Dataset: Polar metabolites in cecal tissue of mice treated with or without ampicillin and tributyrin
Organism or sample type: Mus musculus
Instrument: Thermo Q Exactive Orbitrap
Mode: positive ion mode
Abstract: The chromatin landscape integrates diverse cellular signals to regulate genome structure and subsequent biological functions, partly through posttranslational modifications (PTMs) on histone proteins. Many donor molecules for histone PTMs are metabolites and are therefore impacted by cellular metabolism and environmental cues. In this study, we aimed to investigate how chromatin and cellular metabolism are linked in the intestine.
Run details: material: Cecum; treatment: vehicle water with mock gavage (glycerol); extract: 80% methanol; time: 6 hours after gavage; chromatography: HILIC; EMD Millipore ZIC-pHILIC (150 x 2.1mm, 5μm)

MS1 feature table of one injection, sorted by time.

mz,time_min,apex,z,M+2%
149.082,2.43,5.9e4,-,-
179.107,2.43,5.0e4,-,-
227.212,2.43,4.8e4,-,-
202.107,2.43,4.8e4,-,-
217.155,2.43,4.6e4,-,-
161.132,2.43,4.0e4,-,-
314.232,2.43,3.5e4,-,-
313.201,2.43,3.3e4,-,-
701.530,2.43,4.3e5,-,-
678.506,2.43,4.2e5,-,-
800.650,2.43,3.3e5,-,-
696.437,2.43,2.8e5,-,-
220.133,2.46,2.4e5,-,-
232.191,2.46,1.4e5,-,-
121.101,2.46,1.3e5,-,-
285.169,2.46,7.6e4,-,-
244.227,2.46,7.4e4,-,-
390.071,2.46,5.2e4,-,-
202.144,2.46,4.5e4,-,-
193.122,2.46,4.0e4,-,-
416.285,2.46,4.0e4,-,-
228.123,2.46,3.7e4,-,-
721.556,2.46,3.7e5,-,-
650.396,2.46,3.3e5,2,-
798.562,2.46,3.0e5,-,-
623.503,2.46,2.9e5,-,-
772.548,2.46,2.8e5,-,-
490.321,2.46,2.7e5,-,-
863.633,2.46,2.3e5,-,-
824.577,2.46,2.3e5,-,-
855.576,2.46,2.0e5,-,-
739.512,2.46,1.2e5,-,-
97.065,2.49,3.4e5,-,-
115.075,2.49,3.3e5,-,-
290.160,2.49,1.9e5,-,-
141.091,2.49,1.9e5,-,-
101.060,2.49,1.8e5,-,-
169.086,2.49,1.6e5,-,-
229.143,2.49,1.5e5,-,-
99.044,2.49,1.4e5,-,-
